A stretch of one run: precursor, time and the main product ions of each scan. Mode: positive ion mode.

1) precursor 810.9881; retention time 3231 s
mz 136.106 abund 64, mz 146.983 abund 174, mz 150.128 abund 1000, mz 151.136 abund 103, mz 184.073 abund 257, mz 185.075 abund 83, mz 270.977 abund 126, mz 562.669 abund 92, mz 605.576 abund 83, mz 625.516 abund 78, mz 626.533 abund 80, mz 741.478 abund 88, mz 743.598 abund 63, mz 743.634 abund 75, mz 744.457 abund 139, mz 746.484 abund 62, mz 746.518 abund 87, mz 748.561 abund 60, mz 749.518 abund 106, mz 750.503 abund 60, mz 750.557 abund 104, mz 751.505 abund 80, mz 751.555 abund 79, mz 807.551 abund 546, mz 807.668 abund 80, mz 807.796 abund 82, mz 808.569 abund 391, mz 811.000 abund 304

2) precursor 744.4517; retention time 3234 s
mz 88.974 abund 82, mz 106.013 abund 84, mz 135.000 abund 71, mz 164.009 abund 197, mz 184.072 abund 383, mz 226.947 abund 126, mz 270.972 abund 108, mz 279.275 abund 79, mz 294.951 abund 88, mz 516.505 abund 84, mz 525.254 abund 82, mz 584.522 abund 71, mz 600.505 abund 79, mz 603.522 abund 71, mz 678.417 abund 79, mz 683.498 abund 74, mz 702.465 abund 103, mz 703.475 abund 92, mz 708.459 abund 118, mz 709.988 abund 105, mz 722.819 abund 84, mz 740.524 abund 81, mz 740.898 abund 107, mz 741.470 abund 425, mz 741.622 abund 101, mz 742.485 abund 451, mz 742.561 abund 183, mz 744.452 abund 1000

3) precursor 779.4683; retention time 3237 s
mz 134.997 abund 114, mz 146.125 abund 87, mz 146.983 abund 322, mz 184.074 abund 1000, mz 226.958 abund 101, mz 239.242 abund 73, mz 348.181 abund 83, mz 385.261 abund 74, mz 577.514 abund 183, mz 599.508 abund 256, mz 600.477 abund 114, mz 600.516 abund 77, mz 684.781 abund 76, mz 723.494 abund 250, mz 724.483 abund 263, mz 733.486 abund 108, mz 744.300 abund 80, mz 744.444 abund 288, mz 744.960 abund 240, mz 745.466 abund 77, mz 746.462 abund 73, mz 755.985 abund 84, mz 759.767 abund 90, mz 775.539 abund 77, mz 776.547 abund 152, mz 776.923 abund 81, mz 777.559 abund 101, mz 779.479 abund 225

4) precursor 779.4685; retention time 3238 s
mz 98.989 abund 75, mz 122.090 abund 110, mz 146.981 abund 193, mz 147.013 abund 75, mz 184.073 abund 1000, mz 185.082 abund 128, mz 226.942 abund 144, mz 229.151 abund 74, mz 385.271 abund 82, mz 467.248 abund 65, mz 577.511 abund 57, mz 578.497 abund 133, mz 599.500 abund 299, mz 600.503 abund 149, mz 600.520 abund 69, mz 601.507 abund 60, mz 602.825 abund 62, mz 644.494 abund 75, mz 723.480 abund 264, mz 724.476 abund 93, mz 744.459 abund 199, mz 744.940 abund 170, mz 745.448 abund 230, mz 776.443 abund 60, mz 776.545 abund 79, mz 776.657 abund 71, mz 777.476 abund 78, mz 779.458 abund 203

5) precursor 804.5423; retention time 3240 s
mz 146.980 abund 1000, mz 184.074 abund 163, mz 226.958 abund 91, mz 313.272 abund 199, mz 415.216 abund 115, mz 441.235 abund 170, mz 489.236 abund 138, mz 599.491 abund 259, mz 600.492 abund 182, mz 603.510 abund 99, mz 621.478 abund 468, mz 622.481 abund 304, mz 623.473 abund 119, mz 625.500 abund 93, mz 745.478 abund 209, mz 746.475 abund 167, mz 766.447 abund 144, mz 767.469 abund 182, mz 768.461 abund 108, mz 773.515 abund 90, mz 774.528 abund 109, mz 777.972 abund 88, mz 801.487 abund 375, mz 801.979 abund 248, mz 802.493 abund 271, mz 802.552 abund 124, mz 802.986 abund 136, mz 804.547 abund 871

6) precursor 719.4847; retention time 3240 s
mz 146.995 abund 37, mz 184.076 abund 115, mz 226.954 abund 38, mz 339.288 abund 75, mz 347.064 abund 62, mz 447.903 abund 37, mz 575.502 abund 54, mz 576.517 abund 56, mz 577.513 abund 102, mz 578.505 abund 34, mz 644.308 abund 76, mz 687.449 abund 52, mz 693.462 abund 61, mz 715.477 abund 57, mz 716.445 abund 53, mz 717.549 abund 83, mz 719.486 abund 1000

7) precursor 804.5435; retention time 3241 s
mz 146.982 abund 879, mz 147.985 abund 102, mz 163.999 abund 121, mz 184.073 abund 376, mz 313.273 abund 129, mz 415.213 abund 116, mz 489.244 abund 192, mz 599.516 abund 205, mz 600.503 abund 272, mz 601.499 abund 119, mz 621.486 abund 1000, mz 622.486 abund 275, mz 623.488 abund 144, mz 625.522 abund 244, mz 626.516 abund 133, mz 659.487 abund 111, mz 745.481 abund 362, mz 746.482 abund 139, mz 749.518 abund 142, mz 766.949 abund 199, mz 767.485 abund 241, mz 767.968 abund 101, mz 768.494 abund 121, mz 801.182 abund 139, mz 801.482 abund 352, mz 801.985 abund 314, mz 802.488 abund 135, mz 803.007 abund 128

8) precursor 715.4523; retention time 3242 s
mz 209.045 abund 292, mz 575.511 abund 518, mz 577.518 abund 1000, mz 579.493 abund 232, mz 602.811 abund 464, mz 672.159 abund 387, mz 678.422 abund 536, mz 678.927 abund 381, mz 679.440 abund 536, mz 694.126 abund 292, mz 713.428 abund 250, mz 713.491 abund 590, mz 713.911 abund 256

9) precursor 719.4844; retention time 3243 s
mz 184.077 abund 258, mz 226.950 abund 52, mz 239.254 abund 40, mz 359.267 abund 42, mz 398.877 abund 46, mz 575.502 abund 44, mz 576.499 abund 56, mz 577.528 abund 88, mz 694.140 abund 60, mz 715.452 abund 130, mz 716.442 abund 40, mz 716.489 abund 90, mz 717.486 abund 58, mz 717.596 abund 113, mz 719.493 abund 1000

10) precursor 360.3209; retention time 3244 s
mz 158.963 abund 614, mz 226.951 abund 585, mz 358.364 abund 251, mz 360.319 abund 1000

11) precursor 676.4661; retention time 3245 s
mz 135.002 abund 255, mz 184.074 abund 215, mz 406.950 abund 209, mz 557.325 abund 212, mz 672.872 abund 136, mz 673.111 abund 169, mz 673.456 abund 209, mz 676.474 abund 1000

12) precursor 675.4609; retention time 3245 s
mz 134.998 abund 40, mz 158.960 abund 38, mz 184.071 abund 149, mz 185.090 abund 56, mz 186.070 abund 50, mz 226.961 abund 50, mz 270.970 abund 35, mz 302.211 abund 40, mz 474.948 abund 42, mz 493.388 abund 39, mz 520.588 abund 50, mz 640.376 abund 55, mz 671.610 abund 35, mz 672.430 abund 75, mz 672.796 abund 53, mz 673.436 abund 92, mz 673.622 abund 37, mz 675.463 abund 1000

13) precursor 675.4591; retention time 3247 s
mz 135.000 abund 81, mz 158.959 abund 25, mz 164.923 abund 36, mz 184.071 abund 178, mz 270.979 abund 44, mz 301.207 abund 45, mz 362.927 abund 38, mz 406.952 abund 47, mz 419.226 abund 34, mz 562.965 abund 43, mz 671.420 abund 38, mz 671.596 abund 24, mz 672.422 abund 43, mz 672.596 abund 32, mz 672.639 abund 40, mz 673.435 abund 51, mz 673.528 abund 38, mz 673.626 abund 51, mz 675.462 abund 1000

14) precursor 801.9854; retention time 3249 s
mz 146.982 abund 320, mz 164.017 abund 103, mz 184.077 abund 213, mz 313.274 abund 178, mz 489.219 abund 386, mz 599.498 abund 341, mz 621.485 abund 1000, mz 622.482 abund 655, mz 623.531 abund 130, mz 625.521 abund 101, mz 745.477 abund 473, mz 746.470 abund 535, mz 747.493 abund 126, mz 755.508 abund 112, mz 766.481 abund 318, mz 766.947 abund 161, mz 767.473 abund 205, mz 767.948 abund 97, mz 793.177 abund 147, mz 796.440 abund 128, mz 797.640 abund 116, mz 798.556 abund 132, mz 798.615 abund 138, mz 799.537 abund 147, mz 799.574 abund 205, mz 799.618 abund 238, mz 800.034 abund 145, mz 801.986 abund 605

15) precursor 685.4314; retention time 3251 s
mz 216.143 abund 28, mz 301.216 abund 32, mz 592.364 abund 30, mz 615.510 abund 36, mz 617.508 abund 31, mz 619.305 abund 19, mz 651.894 abund 24, mz 683.241 abund 27, mz 683.451 abund 31, mz 685.441 abund 1000

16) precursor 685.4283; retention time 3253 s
mz 615.490 abund 47, mz 617.516 abund 47, mz 618.486 abund 28, mz 683.225 abund 27, mz 685.436 abund 1000

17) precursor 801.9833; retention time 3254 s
mz 146.981 abund 512, mz 158.962 abund 127, mz 313.281 abund 169, mz 359.342 abund 110, mz 490.231 abund 108, mz 495.407 abund 82, mz 526.327 abund 84, mz 599.501 abund 276, mz 600.521 abund 175, mz 621.481 abund 1000, mz 622.486 abund 335, mz 622.601 abund 84, mz 623.473 abund 91, mz 659.536 abund 73, mz 710.503 abund 106, mz 745.473 abund 877, mz 746.474 abund 302, mz 747.484 abund 184, mz 758.474 abund 129, mz 766.465 abund 158, mz 766.955 abund 262, mz 779.295 abund 119, mz 798.559 abund 259, mz 798.661 abund 164, mz 799.532 abund 141, mz 799.658 abund 153, mz 801.983 abund 371

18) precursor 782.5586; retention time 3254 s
mz 146.980 abund 496, mz 181.082 abund 40, mz 184.074 abund 291, mz 301.210 abund 41, mz 467.252 abund 38, mz 478.333 abund 49, mz 504.336 abund 30, mz 577.519 abund 125, mz 578.525 abund 73, mz 599.500 abund 151, mz 600.496 abund 73, mz 601.505 abund 35, mz 723.366 abund 27, mz 723.485 abund 75, mz 723.504 abund 51, mz 724.480 abund 33, mz 738.812 abund 42, mz 744.444 abund 51, mz 744.962 abund 80, mz 745.990 abund 41, mz 751.997 abund 51, mz 778.521 abund 34, mz 779.480 abund 61, mz 779.570 abund 60, mz 779.975 abund 113, mz 780.452 abund 76, mz 780.553 abund 41, mz 782.564 abund 1000

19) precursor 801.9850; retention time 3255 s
mz 133.100 abund 102, mz 146.982 abund 197, mz 161.019 abund 103, mz 184.069 abund 100, mz 313.286 abund 110, mz 436.889 abund 97, mz 489.281 abund 82, mz 599.495 abund 222, mz 600.500 abund 125, mz 621.479 abund 1000, mz 622.498 abund 390, mz 623.484 abund 115, mz 662.557 abund 80, mz 745.481 abund 703, mz 745.617 abund 93, mz 746.477 abund 232, mz 747.487 abund 205, mz 758.511 abund 85, mz 766.450 abund 113, mz 767.007 abund 102, mz 797.531 abund 102, mz 797.632 abund 168, mz 798.535 abund 117, mz 798.552 abund 163, mz 798.642 abund 158, mz 799.536 abund 165, mz 799.617 abund 112, mz 801.985 abund 207

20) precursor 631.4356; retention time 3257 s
mz 158.966 abund 146, mz 226.955 abund 119, mz 301.211 abund 71, mz 362.918 abund 31, mz 430.912 abund 47, mz 498.882 abund 33, mz 629.082 abund 43, mz 629.460 abund 31, mz 631.439 abund 1000

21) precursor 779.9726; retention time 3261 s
mz 135.006 abund 209, mz 146.981 abund 923, mz 184.072 abund 1000, mz 226.945 abund 172, mz 301.197 abund 228, mz 369.203 abund 311, mz 437.194 abund 345, mz 441.215 abund 182, mz 577.523 abund 655, mz 578.514 abund 449, mz 590.852 abund 182, mz 599.502 abund 932, mz 600.323 abund 200, mz 600.493 abund 443, mz 641.138 abund 268, mz 641.461 abund 188, mz 723.492 abund 834, mz 724.504 abund 520, mz 725.506 abund 212, mz 744.451 abund 400, mz 744.954 abund 320, mz 750.501 abund 175, mz 764.234 abund 194, mz 765.026 abund 178, mz 775.550 abund 182, mz 776.772 abund 178, mz 777.548 abund 335, mz 779.969 abund 425

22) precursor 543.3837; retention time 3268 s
mz 135.001 abund 169, mz 158.966 abund 30, mz 164.922 abund 38, mz 226.955 abund 44, mz 270.974 abund 42, mz 287.153 abund 61, mz 288.139 abund 24, mz 327.223 abund 46, mz 343.132 abund 24, mz 406.965 abund 51, mz 541.357 abund 39, mz 543.388 abund 1000

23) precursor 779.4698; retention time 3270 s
mz 119.061 abund 336, mz 128.059 abund 296, mz 146.981 abund 1000, mz 184.074 abund 780, mz 185.073 abund 220, mz 226.955 abund 552, mz 327.227 abund 188, mz 430.899 abund 170, mz 463.207 abund 202, mz 464.203 abund 184, mz 577.514 abund 587, mz 578.510 abund 404, mz 599.494 abund 937, mz 600.506 abund 215, mz 601.486 abund 170, mz 644.487 abund 197, mz 723.503 abund 507, mz 724.492 abund 413, mz 725.478 abund 229, mz 733.534 abund 184, mz 744.436 abund 363, mz 744.469 abund 220, mz 745.462 abund 215, mz 762.096 abund 278, mz 775.541 abund 323, mz 776.521 abund 372, mz 777.539 abund 256, mz 779.466 abund 848

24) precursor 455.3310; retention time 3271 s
mz 158.968 abund 33, mz 162.935 abund 109, mz 187.033 abund 52, mz 267.109 abund 43, mz 327.225 abund 33, mz 386.172 abund 30, mz 453.354 abund 29, mz 455.334 abund 1000

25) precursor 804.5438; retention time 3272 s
mz 146.980 abund 361, mz 158.963 abund 99, mz 226.951 abund 174, mz 242.920 abund 72, mz 249.286 abund 68, mz 285.219 abund 77, mz 327.229 abund 102, mz 395.207 abund 70, mz 430.911 abund 91, mz 463.198 abund 243, mz 549.387 abund 74, mz 599.153 abund 80, mz 599.500 abund 157, mz 621.488 abund 419, mz 622.474 abund 255, mz 623.496 abund 110, mz 624.478 abund 86, mz 625.505 abund 67, mz 656.416 abund 67, mz 656.890 abund 83, mz 667.157 abund 142, mz 745.481 abund 191, mz 780.522 abund 68, mz 801.493 abund 296, mz 801.993 abund 161, mz 802.502 abund 76, mz 802.551 abund 68, mz 804.552 abund 1000

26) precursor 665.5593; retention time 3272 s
mz 121.016 abund 78, mz 153.008 abund 56, mz 158.965 abund 414, mz 172.121 abund 74, mz 226.951 abund 112, mz 227.950 abund 92, mz 230.946 abund 76, mz 298.915 abund 70, mz 311.293 abund 135, mz 327.228 abund 1000, mz 328.233 abund 254, mz 329.250 abund 118, mz 330.374 abund 48, mz 362.923 abund 74, mz 384.389 abund 86, mz 463.203 abund 435, mz 464.196 abund 77, mz 531.199 abund 64, mz 599.176 abund 87, mz 634.386 abund 74, mz 634.891 abund 48, mz 635.376 abund 53, mz 646.951 abund 78, mz 661.704 abund 69, mz 662.448 abund 59, mz 663.334 abund 174, mz 663.573 abund 76, mz 665.569 abund 314

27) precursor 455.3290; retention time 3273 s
mz 158.965 abund 397, mz 162.940 abund 405, mz 187.046 abund 360, mz 199.095 abund 1000, mz 244.121 abund 568, mz 385.164 abund 423, mz 453.298 abund 414

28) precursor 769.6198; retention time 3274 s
mz 155.161 abund 108, mz 158.987 abund 238, mz 184.099 abund 243, mz 226.982 abund 1000, mz 327.273 abund 562, mz 328.279 abund 208, mz 341.345 abund 122, mz 362.981 abund 318, mz 430.969 abund 133, mz 463.270 abund 246, mz 465.445 abund 109, mz 467.473 abund 112, mz 468.462 abund 120, mz 490.461 abund 136, mz 498.963 abund 242, mz 519.513 abund 117, mz 566.993 abund 125, mz 627.619 abund 122, mz 633.603 abund 128, mz 634.948 abund 177, mz 699.537 abund 106, mz 702.959 abund 125, mz 731.583 abund 185, mz 735.540 abund 130, mz 766.636 abund 186, mz 767.079 abund 113, mz 767.578 abund 145, mz 767.690 abund 125

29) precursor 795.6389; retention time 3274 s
mz 147.000 abund 511, mz 271.007 abund 556, mz 328.274 abund 500, mz 339.354 abund 678, mz 377.323 abund 467, mz 463.255 abund 700, mz 493.503 abund 422, mz 515.452 abund 445, mz 515.481 abund 511, mz 516.482 abund 600, mz 517.489 abund 778, mz 519.529 abund 711, mz 541.485 abund 833, mz 569.543 abund 456, mz 573.553 abund 778, mz 596.541 abund 422, mz 601.598 abund 733, mz 621.581 abund 422, mz 667.213 abund 667, mz 728.620 abund 589, mz 758.552 abund 567, mz 759.630 abund 422, mz 783.702 abund 467, mz 793.584 abund 922, mz 793.671 abund 1000, mz 793.743 abund 745

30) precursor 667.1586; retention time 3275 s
mz 123.952 abund 116, mz 158.988 abund 329, mz 226.986 abund 209, mz 227.986 abund 49, mz 230.969 abund 71, mz 311.350 abund 50, mz 327.273 abund 1000, mz 328.274 abund 284, mz 329.276 abund 69, mz 362.294 abund 43, mz 362.976 abund 46, mz 384.438 abund 73, mz 395.269 abund 155, mz 396.266 abund 69, mz 463.261 abund 264, mz 464.270 abund 49, mz 467.261 abund 91, mz 599.255 abund 92, mz 600.247 abund 67, mz 601.261 abund 61, mz 601.608 abund 48, mz 634.490 abund 60, mz 637.326 abund 67, mz 643.675 abund 46, mz 664.524 abund 248, mz 665.039 abund 111, mz 665.431 abund 61, mz 665.532 abund 82

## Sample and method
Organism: Homo sapiens
Mass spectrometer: maXis
Study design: Metabolomics of human cystic fibrosis lung tissue samples analysed by mass spectrometry.
This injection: method: maXis instrument; clinical group: cystic fibrosis; material: lung tissue
Title: CysticFibrosis LungTissue
